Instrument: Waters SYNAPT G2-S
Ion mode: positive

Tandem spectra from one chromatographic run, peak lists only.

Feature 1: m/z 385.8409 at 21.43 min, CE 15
203.804 100
311.831 98
218.853 92
266.811 88
238.901 86
128.950 83
300.788 69
326.802 63
370.821 63
371.809 53

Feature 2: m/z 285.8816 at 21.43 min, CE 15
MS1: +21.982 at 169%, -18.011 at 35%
209.872 100
212.871 11
192.871 10
128.874 9
210.873 9
250.906 8
172.864 8
227.878 8
228.891 6
182.930 6

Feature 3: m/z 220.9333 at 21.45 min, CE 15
111.893 100
132.903 76
148.911 64
190.978 56
133.913 49
112.972 38
151.920 38
185.911 35
141.071 32
112.902 25

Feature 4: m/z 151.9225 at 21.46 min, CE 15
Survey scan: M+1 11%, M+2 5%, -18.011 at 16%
115.714 100

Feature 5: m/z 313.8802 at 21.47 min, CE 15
292.677 100
205.840 90
209.872 65
254.873 55
108.055 44
274.872 41
173.867 40
186.836 37
211.887 37
183.860 36

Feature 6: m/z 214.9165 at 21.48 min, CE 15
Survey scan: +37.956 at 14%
167.973 100
132.908 49
150.908 49
133.155 47
150.916 42
191.965 38
116.933 36
140.986 35
132.974 29
112.921 25

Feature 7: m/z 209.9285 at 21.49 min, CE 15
132.904 100
149.906 61
149.912 30
133.907 27
150.908 25
133.914 17
133.896 16
134.899 15
148.924 15
206.896 15

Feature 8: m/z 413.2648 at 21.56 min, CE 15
204.832 100
355.808 63
260.770 62
235.962 61
287.779 43
290.037 39
247.874 38
251.845 37
278.792 37
279.811 35

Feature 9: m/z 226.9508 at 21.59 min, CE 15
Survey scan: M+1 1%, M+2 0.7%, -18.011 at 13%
156.889 100
132.902 88
167.934 81
212.068 75
130.082 72
149.906 48
155.861 48
196.895 44
101.941 43
120.876 43

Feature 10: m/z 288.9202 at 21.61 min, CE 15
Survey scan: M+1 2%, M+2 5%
189.834 100
206.895 64
189.983 59
128.873 51
224.908 51
193.886 49
228.885 49
250.915 49
212.871 46
229.868 46

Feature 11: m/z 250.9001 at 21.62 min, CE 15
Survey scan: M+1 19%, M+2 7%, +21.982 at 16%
132.905 100
149.906 56
133.907 44
150.912 42
151.922 31
136.061 28
128.868 27
233.036 27
185.931 25
148.060 25

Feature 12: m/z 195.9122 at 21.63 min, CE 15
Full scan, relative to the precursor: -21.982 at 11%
120.953 100
133.911 56
140.961 46
138.965 39
152.907 39
184.112 31
104.961 29
153.867 26

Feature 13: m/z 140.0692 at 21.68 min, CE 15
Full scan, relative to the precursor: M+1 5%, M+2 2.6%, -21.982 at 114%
102.557 100

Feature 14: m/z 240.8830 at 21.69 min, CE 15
190.880 100
151.924 82
162.912 68
133.912 54
141.923 54
176.848 54

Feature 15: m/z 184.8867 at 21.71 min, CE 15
122.958 100
167.914 58

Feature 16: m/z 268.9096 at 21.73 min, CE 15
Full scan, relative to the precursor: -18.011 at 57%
210.882 100
209.876 46
192.873 39
140.934 38
196.934 35
206.036 32
102.010 30
261.090 29
227.883 28
151.992 27

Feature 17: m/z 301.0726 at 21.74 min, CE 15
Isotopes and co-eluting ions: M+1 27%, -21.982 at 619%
209.873 100
134.894 57
238.874 36
195.882 35
144.865 31
211.865 31
227.881 28
214.822 27
210.880 25
206.881 24

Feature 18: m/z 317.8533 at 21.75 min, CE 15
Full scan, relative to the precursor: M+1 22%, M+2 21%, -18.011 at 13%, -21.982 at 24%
184.890 100
155.859 98
225.833 92
274.118 75
236.857 72
211.849 60
277.824 58
198.905 55
258.871 45
171.867 43

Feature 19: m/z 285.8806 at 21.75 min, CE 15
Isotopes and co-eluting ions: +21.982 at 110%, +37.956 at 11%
209.874 100
227.885 16
250.894 15
210.880 12
132.904 11
210.870 10
247.876 9
155.880 8
208.863 8
192.867 8

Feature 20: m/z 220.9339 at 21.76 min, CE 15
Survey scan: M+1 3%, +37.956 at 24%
132.906 100
133.914 85
191.000 31
135.910 27
124.061 26
106.949 26
134.920 25
151.919 25
138.908 22
205.102 21

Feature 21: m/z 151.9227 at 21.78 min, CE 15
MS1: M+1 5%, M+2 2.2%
108.364 100
115.861 90
113.205 50
121.855 50

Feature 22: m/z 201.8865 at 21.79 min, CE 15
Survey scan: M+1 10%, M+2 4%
128.060 100
170.081 97
187.051 97
163.922 82
108.874 74
153.911 74
132.903 71
130.911 56
144.868 56
169.063 56

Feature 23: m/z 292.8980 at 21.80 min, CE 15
234.826 100
235.066 93
211.892 83
209.869 80
193.891 76
228.902 76
204.893 69
220.049 69
227.882 67
176.910 61

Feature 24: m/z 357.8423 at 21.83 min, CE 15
206.901 100
191.825 63
254.846 59
304.014 54
188.087 49
324.852 44
193.841 42
129.867 41
280.832 40
302.842 40

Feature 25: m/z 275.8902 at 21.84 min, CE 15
201.046 100
173.053 15
171.035 8
183.036 6
128.061 5
127.867 5
174.051 4
202.050 4
128.871 4
153.068 4

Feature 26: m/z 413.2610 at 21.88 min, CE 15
413.265 100
356.780 58
274.921 53
284.824 52
260.762 43
328.794 43
308.768 39
407.921 39
339.826 35
149.061 33

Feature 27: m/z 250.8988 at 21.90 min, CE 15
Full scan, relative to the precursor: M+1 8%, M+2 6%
148.925 100
183.940 98
132.904 80
133.090 76
149.905 69
152.872 65
150.915 59
167.914 49
179.914 49
190.927 49

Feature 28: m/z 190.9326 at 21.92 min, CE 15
132.905 100
113.037 54
116.932 46
107.051 45
136.132 44
168.922 39
131.908 38
170.118 25
106.850 25
143.841 24

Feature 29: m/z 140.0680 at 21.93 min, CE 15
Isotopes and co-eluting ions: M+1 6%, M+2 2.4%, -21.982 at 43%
121.177 100

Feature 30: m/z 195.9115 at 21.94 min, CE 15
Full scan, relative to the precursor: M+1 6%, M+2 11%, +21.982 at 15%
156.898 100
185.033 76
136.893 62
132.901 49
149.907 40
177.070 40
134.944 38
136.933 36
132.908 33

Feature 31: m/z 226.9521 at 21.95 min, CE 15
156.888 100
149.907 69
190.933 48
132.904 44
130.910 33
192.981 33
148.921 30
207.843 28
152.904 26
167.922 26

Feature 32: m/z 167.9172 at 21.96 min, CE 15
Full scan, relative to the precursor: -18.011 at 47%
122.954 100
120.952 85
152.302 80

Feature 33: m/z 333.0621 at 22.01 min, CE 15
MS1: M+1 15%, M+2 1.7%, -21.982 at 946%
270.852 100
132.906 68
188.842 61
232.838 58
233.832 57
194.892 56
274.767 51
129.866 46
291.349 43
272.028 42

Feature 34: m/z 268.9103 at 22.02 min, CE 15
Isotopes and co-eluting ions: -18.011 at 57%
209.872 100
210.882 76
168.924 63
187.852 52
209.877 51
206.897 51
171.860 44
189.167 43
194.077 42
210.888 40

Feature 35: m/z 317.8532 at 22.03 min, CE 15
272.814 100
244.877 96
159.929 87
217.864 87
232.827 87
177.065 80
233.860 73
196.953 71
216.847 64
224.835 64

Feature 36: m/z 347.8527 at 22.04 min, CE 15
204.831 100
136.060 90
269.844 56
258.823 49
222.846 46
309.802 37
310.796 37
329.848 36
248.830 34
315.858 34

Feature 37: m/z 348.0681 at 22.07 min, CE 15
136.062 100
204.833 84
266.836 51
293.827 32
307.860 19
249.831 19
189.873 18
248.857 18
156.000 17
248.834 16

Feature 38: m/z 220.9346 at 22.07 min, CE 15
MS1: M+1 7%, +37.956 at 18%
151.923 100
133.911 79
150.912 50
111.894 45
132.909 41
151.929 35
156.903 35
111.957 31
152.925 29
205.845 26

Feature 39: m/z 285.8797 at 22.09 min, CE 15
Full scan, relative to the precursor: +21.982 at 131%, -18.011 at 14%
209.872 100
250.901 12
172.863 11
210.880 11
211.868 9
192.870 8
217.910 8
212.868 8
256.093 7
227.878 7

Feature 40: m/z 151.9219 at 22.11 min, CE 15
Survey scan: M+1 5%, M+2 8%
120.997 100
122.481 57
129.710 36

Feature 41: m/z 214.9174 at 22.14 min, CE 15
193.013 100

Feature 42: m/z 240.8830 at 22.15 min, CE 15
156.082 100
172.862 87
158.976 72
153.889 67
198.111 49
148.996 41
151.921 41
156.866 38

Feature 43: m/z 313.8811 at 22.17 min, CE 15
134.021 100
205.842 97
190.851 90
187.830 75
235.834 69
211.884 66
234.867 54
265.796 54
206.887 51
227.060 51

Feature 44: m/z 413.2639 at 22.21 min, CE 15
413.267 100
265.812 65
279.842 57
304.751 40
322.246 39
322.797 38
392.189 37
230.912 32
309.799 32
319.843 32

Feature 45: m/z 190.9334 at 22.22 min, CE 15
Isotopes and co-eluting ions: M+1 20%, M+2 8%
132.905 100
107.049 91
135.042 75
123.089 68
164.088 67
142.931 35
150.911 34
152.900 33
140.909 30
150.925 29

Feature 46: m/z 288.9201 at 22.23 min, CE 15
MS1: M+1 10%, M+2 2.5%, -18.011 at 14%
172.863 100
232.833 40
232.826 39
134.942 38
132.901 37
210.873 35
171.862 33
212.868 33
197.893 33
212.882 30

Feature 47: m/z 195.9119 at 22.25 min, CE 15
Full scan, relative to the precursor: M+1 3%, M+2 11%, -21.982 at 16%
137.867 100
164.059 86
168.949 67
114.140 65
121.061 62
138.952 62
156.962 62
120.956 47
151.923 47
134.906 44

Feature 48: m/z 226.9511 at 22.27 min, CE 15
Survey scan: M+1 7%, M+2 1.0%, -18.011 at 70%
132.904 100
149.903 51
191.931 34
157.891 30
168.916 27
192.910 27
193.235 26
112.902 25
184.881 23
156.889 22

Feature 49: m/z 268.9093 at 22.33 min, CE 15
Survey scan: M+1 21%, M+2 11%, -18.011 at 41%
209.873 100
110.904 97
186.096 92
192.875 79
176.912 73
203.125 73
185.037 61
210.878 61
174.916 55
107.879 53

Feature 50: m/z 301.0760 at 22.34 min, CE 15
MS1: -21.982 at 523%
209.875 100
212.216 87
202.838 78
245.853 78
172.858 68
170.002 67
190.872 61
271.257 60
168.945 57
177.949 55

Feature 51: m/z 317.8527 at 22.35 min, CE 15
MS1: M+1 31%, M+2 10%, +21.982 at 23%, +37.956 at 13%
263.212 100
140.915 85
156.889 56
260.815 53
251.850 45
208.878 44
215.828 42
119.926 38
189.866 38
236.877 38

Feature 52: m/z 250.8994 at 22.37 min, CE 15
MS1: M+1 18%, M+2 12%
149.908 100
168.925 94
128.945 84
151.926 81
194.910 73
132.908 65
142.046 61
150.916 60
167.920 60
121.049 58

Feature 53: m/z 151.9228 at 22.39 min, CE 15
105.719 100
148.326 72
138.372 61
119.346 53
126.508 44
130.118 39

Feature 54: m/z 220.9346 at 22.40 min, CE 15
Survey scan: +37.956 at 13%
151.922 100
133.906 92
111.892 90
132.904 83
133.913 72
150.917 50
125.967 47
130.905 45
168.921 43
140.905 38

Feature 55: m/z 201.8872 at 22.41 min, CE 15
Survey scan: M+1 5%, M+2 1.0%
120.977 100
149.911 100
139.057 86
157.889 64
118.051 62
191.084 47
138.930 45
132.901 45
126.933 40
185.033 36

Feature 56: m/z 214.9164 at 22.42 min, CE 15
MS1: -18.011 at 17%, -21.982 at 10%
134.911 100
149.908 91
112.924 79
141.011 68
132.905 65
133.913 58
158.923 56
150.917 50
151.921 50
177.923 50

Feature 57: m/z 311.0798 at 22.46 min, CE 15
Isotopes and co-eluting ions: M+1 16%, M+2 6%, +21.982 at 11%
209.872 100
210.874 57
227.880 17
187.829 17
192.867 16
249.830 15
251.899 14
211.866 14
269.802 12
227.888 12

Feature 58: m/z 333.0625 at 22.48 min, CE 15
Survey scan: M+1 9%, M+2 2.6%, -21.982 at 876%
217.843 100
273.197 83
233.832 72
250.847 72
236.194 70
268.872 66
232.853 62
134.900 60
244.868 60
227.841 57

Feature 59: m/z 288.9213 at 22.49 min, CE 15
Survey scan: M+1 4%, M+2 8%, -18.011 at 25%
210.872 100
172.862 49
212.880 47
156.893 41
144.872 31
211.869 30
128.872 29
142.884 29
231.861 27
153.066 26

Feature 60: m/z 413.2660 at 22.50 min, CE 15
345.237 100
204.833 94
368.865 83
411.155 83
184.963 79
266.811 75
167.874 73
281.133 73
272.932 60
158.927 58

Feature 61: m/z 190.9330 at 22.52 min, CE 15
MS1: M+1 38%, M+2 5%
132.904 100
150.916 21
107.050 19
143.078 18
131.917 15
135.942 13
138.902 9
134.892 9
104.958 9
133.901 8

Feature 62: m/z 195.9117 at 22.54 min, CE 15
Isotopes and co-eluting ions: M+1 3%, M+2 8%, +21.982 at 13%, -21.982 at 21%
145.064 100
138.962 76
107.050 59
168.923 43
138.978 41
154.902 39
121.115 37
156.974 37
176.907 37
150.966 35

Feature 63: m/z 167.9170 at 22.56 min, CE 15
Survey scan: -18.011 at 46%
113.896 100
156.959 73

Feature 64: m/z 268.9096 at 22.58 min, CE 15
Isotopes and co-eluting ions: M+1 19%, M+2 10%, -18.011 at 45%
209.871 100
257.069 98
212.878 67
135.171 60
225.885 52
141.156 46
244.936 46
192.871 45
171.855 42
195.869 41

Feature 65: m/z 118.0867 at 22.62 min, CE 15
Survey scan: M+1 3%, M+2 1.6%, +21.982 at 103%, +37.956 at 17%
100.869 100

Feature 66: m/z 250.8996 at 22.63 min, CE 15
133.909 100
198.918 75
132.906 73
116.932 65
199.920 53
200.926 50
166.935 40
208.860 36
223.109 36
209.929 35

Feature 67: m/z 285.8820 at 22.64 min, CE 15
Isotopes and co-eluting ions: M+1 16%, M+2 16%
209.874 100
192.869 14
227.884 14
250.893 14
250.902 12
212.872 10
175.887 9
186.876 9
228.892 7
245.876 7

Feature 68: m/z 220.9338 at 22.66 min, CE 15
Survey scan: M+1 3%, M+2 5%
133.914 100
132.905 66
202.053 57
151.921 40
150.916 35
166.078 31
139.081 29
206.901 26
168.924 26
165.071 24

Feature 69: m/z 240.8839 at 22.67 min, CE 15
132.908 100
184.109 71
181.032 67
205.921 67
154.962 66
146.070 64
158.964 60
144.867 54
206.879 52
151.962 49

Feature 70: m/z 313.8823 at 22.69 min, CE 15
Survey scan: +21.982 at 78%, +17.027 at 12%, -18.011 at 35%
209.873 100
171.857 90
194.869 50
232.858 44
271.834 44
212.841 42
162.945 36
174.093 32
192.840 29
177.069 28

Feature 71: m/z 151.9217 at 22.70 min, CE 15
120.043 100
104.943 61
121.085 56
129.065 50

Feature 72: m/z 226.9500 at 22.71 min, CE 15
149.907 100
132.906 68
151.094 36
187.873 32
135.909 29
176.922 27
150.916 25
158.923 25
156.891 24
209.227 24

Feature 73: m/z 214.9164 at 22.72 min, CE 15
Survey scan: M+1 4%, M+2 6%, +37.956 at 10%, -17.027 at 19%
132.905 100
139.867 63
133.906 58
119.972 46
178.901 37
162.916 32
139.135 30
134.902 29
140.917 24
117.939 22

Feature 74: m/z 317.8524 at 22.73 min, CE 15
217.866 100
236.856 64
280.253 59
150.913 48
189.863 47
190.862 44
242.880 44
263.243 44
146.871 36
191.831 36

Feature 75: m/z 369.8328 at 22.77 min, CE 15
258.278 100
277.811 87
264.788 70
251.843 66
303.877 64
265.863 61
195.001 59
106.074 57
180.897 57
143.861 56

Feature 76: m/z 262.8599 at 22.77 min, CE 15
116.931 100
190.905 98
200.884 83
210.880 77
156.889 72
247.889 68
198.906 66
174.905 60
214.949 56
225.157 55

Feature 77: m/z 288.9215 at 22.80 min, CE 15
156.890 100
172.859 100
158.892 98
143.859 83
193.869 73
272.811 73
212.872 71
215.826 71
187.881 65
121.879 62

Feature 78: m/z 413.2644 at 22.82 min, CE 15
294.798 100
328.812 80
320.760 75
204.836 74
413.268 70
264.804 69
322.832 68
391.823 67
251.797 65
269.824 65

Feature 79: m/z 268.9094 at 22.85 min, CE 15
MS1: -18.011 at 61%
209.873 100
194.879 83
210.882 63
171.857 62
182.852 55
213.920 49
210.877 48
172.860 45
218.821 44
176.895 40

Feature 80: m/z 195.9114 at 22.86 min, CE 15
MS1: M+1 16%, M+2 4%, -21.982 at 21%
124.920 100
153.912 38
179.083 38
120.955 25
138.962 25
152.059 25
107.046 23
138.948 23
128.955 22
156.965 22

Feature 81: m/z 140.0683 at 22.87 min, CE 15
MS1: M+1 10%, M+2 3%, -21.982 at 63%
135.036 100

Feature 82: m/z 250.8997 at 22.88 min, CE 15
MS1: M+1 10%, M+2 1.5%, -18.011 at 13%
178.913 100
149.870 94
132.904 72
149.906 68
150.911 67
151.924 62
130.910 60
169.908 58
141.912 55
151.092 51

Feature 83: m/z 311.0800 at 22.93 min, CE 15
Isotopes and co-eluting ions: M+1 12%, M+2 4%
209.873 100
250.901 47
210.871 25
211.871 25
210.880 23
227.885 12
171.863 11
229.886 11
205.839 10
192.871 9

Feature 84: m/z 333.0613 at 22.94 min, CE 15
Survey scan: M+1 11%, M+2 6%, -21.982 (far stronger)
251.838 100
255.852 64
250.840 62
300.319 57
132.905 56
140.915 54
295.189 54
140.919 49
304.884 49
218.893 44

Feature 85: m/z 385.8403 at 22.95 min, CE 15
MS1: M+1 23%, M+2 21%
277.833 100
326.802 96
161.019 93
286.789 89
136.067 80
294.323 80
309.841 78
312.696 76
325.328 76
250.826 65

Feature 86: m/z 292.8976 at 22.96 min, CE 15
194.883 100
180.096 95
236.835 71
209.873 70
221.885 62
210.936 61
217.892 55
156.074 55
232.833 54
234.082 54

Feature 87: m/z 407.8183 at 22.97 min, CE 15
264.803 100
160.922 72
206.901 64
274.800 54
186.074 49
257.004 48
206.815 46
239.843 46
325.800 46
221.870 44

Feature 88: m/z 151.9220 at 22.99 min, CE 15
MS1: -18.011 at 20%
111.317 100
149.405 71
135.048 70
135.266 65

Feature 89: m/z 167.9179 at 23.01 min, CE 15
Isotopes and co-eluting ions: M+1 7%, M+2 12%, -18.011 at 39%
115.053 100
142.893 88
116.932 78
127.989 74
104.945 61
132.902 52

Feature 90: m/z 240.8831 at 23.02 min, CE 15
172.863 100
132.907 90
196.917 79
162.893 59
168.909 59
209.872 59
233.992 59
136.903 56
148.920 51
134.911 49

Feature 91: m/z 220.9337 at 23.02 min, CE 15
133.911 100
132.903 77
151.921 61
207.032 48
177.063 25
165.012 21
129.902 20
139.052 18
182.932 18
206.093 17

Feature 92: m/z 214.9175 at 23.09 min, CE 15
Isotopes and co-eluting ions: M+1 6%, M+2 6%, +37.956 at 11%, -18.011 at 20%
130.078 100
158.931 100
132.901 88

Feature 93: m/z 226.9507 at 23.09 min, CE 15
149.903 100
132.904 79
150.913 46
149.908 26
167.916 26
108.080 24
168.970 24
184.097 24
124.988 22
148.923 20

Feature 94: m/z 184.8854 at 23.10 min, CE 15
122.955 100
132.906 81
129.047 76
132.901 65
182.079 62

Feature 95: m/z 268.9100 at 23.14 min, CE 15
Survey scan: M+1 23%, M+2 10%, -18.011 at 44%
116.917 100
228.893 96
210.880 86
160.914 68
137.883 53
229.849 51
184.061 49
193.872 46
194.865 46
181.002 44

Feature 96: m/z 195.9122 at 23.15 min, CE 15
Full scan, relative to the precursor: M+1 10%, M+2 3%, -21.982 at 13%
156.900 100
104.947 98
170.915 59
166.980 57
140.932 52
140.960 52
162.963 52
138.950 50
150.916 48
138.963 45

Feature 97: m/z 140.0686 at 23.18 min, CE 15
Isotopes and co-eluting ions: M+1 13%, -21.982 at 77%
100.210 100
134.650 90
121.190 73
117.726 37
110.586 27

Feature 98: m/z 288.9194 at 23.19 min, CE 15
210.871 100
229.877 84
211.871 83
204.891 67
132.902 46
212.867 38
229.886 32
197.889 32
214.856 32
106.847 27

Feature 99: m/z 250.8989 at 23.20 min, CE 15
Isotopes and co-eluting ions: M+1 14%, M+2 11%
149.905 100
132.905 75
150.913 70
196.898 52
132.104 41
133.911 39
148.907 38
169.918 36
144.939 33
201.863 28

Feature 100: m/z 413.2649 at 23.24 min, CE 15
265.803 100
375.086 94
359.132 86
278.854 84
304.757 78
370.760 69
327.812 67
282.821 65
336.772 63
263.814 61

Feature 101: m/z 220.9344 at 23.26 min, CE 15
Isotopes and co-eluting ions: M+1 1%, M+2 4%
133.911 100
132.905 58
156.889 51
151.921 49
168.127 43
131.912 36
133.140 35
216.084 32
138.911 30
132.900 24

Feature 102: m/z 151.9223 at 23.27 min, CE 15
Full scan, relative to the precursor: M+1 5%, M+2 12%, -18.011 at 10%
131.849 100
122.070 70
110.036 68

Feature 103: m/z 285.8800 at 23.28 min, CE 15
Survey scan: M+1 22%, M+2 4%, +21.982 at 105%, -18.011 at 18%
209.874 100
227.879 41
212.866 31
250.899 27
172.863 25
210.871 24
209.865 23
210.883 20
209.880 18
251.899 17

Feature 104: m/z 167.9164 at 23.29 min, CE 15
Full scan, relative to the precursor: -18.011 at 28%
132.906 100
122.956 83
116.934 73
146.855 67
120.955 63
154.078 47

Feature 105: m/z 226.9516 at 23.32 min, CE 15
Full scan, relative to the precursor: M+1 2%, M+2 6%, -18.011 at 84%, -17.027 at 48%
132.904 100
149.906 57
150.918 40
180.919 22
183.090 19
147.124 19
182.925 19
217.947 15
166.873 14
106.066 14

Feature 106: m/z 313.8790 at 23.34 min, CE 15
208.213 100
187.824 87
136.061 62
210.876 62
254.896 62
228.849 52
248.858 49
172.857 44
132.900 44
222.831 42

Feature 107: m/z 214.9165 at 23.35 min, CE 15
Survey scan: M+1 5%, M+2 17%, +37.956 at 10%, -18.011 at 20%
140.916 100
140.912 77
139.866 50
154.984 48
117.931 42
131.922 42
149.903 40
156.866 40
167.919 40
133.913 34

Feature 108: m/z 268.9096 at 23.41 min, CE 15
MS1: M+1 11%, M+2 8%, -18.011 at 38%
210.879 100
198.934 54
213.878 48
192.869 40
138.912 33
157.857 33
206.890 33
210.909 33
101.953 32
252.912 32

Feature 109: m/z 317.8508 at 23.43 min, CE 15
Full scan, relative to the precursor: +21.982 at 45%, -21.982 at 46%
172.866 100
258.841 86
209.871 83
259.803 77
142.890 62
212.869 62
186.909 58
232.834 56
262.843 54
264.870 50

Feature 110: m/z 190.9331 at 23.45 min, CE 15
132.904 100
150.917 47
122.130 22
142.965 22
146.023 22
135.042 21
134.904 16
104.960 15
172.872 15
168.921 13

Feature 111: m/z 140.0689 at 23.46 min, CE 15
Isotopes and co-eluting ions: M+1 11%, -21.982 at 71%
140.069 100

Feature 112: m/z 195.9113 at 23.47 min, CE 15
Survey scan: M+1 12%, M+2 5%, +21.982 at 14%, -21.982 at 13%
138.963 100
152.056 75
139.886 71
135.964 69
139.966 61
120.955 57
138.970 56
118.920 53
139.866 51
122.946 38

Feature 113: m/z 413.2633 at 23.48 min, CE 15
204.833 100
413.268 43
237.876 41
235.994 40
350.783 36
264.817 31
267.827 30
311.840 30
228.925 30
218.892 29

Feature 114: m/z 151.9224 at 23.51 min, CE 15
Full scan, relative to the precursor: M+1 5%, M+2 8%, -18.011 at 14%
108.653 100
142.431 96
116.931 86

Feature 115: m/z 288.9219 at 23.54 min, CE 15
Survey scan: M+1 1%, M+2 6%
184.885 100
186.925 72
229.828 61
176.930 59
201.894 51
228.878 49
249.192 43
194.872 42
131.882 41
220.929 39

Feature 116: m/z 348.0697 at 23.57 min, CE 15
204.829 100
204.836 81
222.842 42
277.805 37
267.848 36
216.825 31
249.836 30
249.056 29
222.848 26
248.834 26

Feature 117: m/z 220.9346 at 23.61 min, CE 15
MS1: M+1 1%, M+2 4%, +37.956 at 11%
132.904 100
133.914 88
111.892 25
151.920 19
174.916 17
123.091 14
154.897 14
134.028 13
169.930 13
144.152 13

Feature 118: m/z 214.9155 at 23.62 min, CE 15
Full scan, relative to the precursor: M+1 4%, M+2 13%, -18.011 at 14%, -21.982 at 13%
188.061 100
195.909 79
141.011 32
151.922 30
173.081 30
191.088 25
132.906 24
135.904 24
